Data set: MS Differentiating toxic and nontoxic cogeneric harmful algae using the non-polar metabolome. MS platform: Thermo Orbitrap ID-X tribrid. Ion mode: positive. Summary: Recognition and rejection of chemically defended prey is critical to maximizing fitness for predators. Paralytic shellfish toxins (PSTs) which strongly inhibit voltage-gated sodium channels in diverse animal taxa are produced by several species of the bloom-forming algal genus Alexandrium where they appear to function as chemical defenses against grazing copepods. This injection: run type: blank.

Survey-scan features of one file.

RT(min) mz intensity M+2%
4.33 459.424 5.9e4 -
4.34 480.396 6.9e4 -
4.35 707.696 2.9e5 15
4.35 564.583 1.3e5 -
4.35 477.478 1.2e5 -
4.35 578.598 8.0e4 -
4.35 783.575 7.1e4 -
4.35 677.649 5.2e4 -
4.36 720.598 1.7e5 15
4.36 471.452 7.4e4 -
4.36 1058.292 5.6e4 -
4.37 439.462 3.1e5 -
4.38 429.405 5.0e4 -
4.39 540.583 1.5e5 -
4.40 596.609 1.7e5 10
4.40 509.504 1.4e5 -
4.40 554.562 9.1e4 -
4.41 610.624 1.6e5 -
4.41 531.486 6.6e4 -
4.41 794.713 5.8e4 -
4.42 746.614 1.2e5 -
4.42 719.750 8.0e4 -
4.44 540.535 1.6e5 -
4.44 803.543 9.9e4 -
4.45 884.843 1.5e5 26
4.46 708.512 5.2e4 -
4.49 924.734 7.7e4 -
4.50 435.322 6.4e4 -
4.50 634.562 5.9e4 -
4.50 432.388 5.9e4 -
4.50 804.547 5.7e4 -
4.53 566.352 5.2e4 -
4.53 564.354 5.1e4 -
4.54 653.457 6.0e4 42
4.54 651.459 5.4e4 -
4.56 1099.318 4.2e5 67
4.56 1077.263 1.3e5 66
4.56 676.572 1.1e5 -
4.56 1113.334 8.3e4 84
4.56 681.528 7.0e4 -
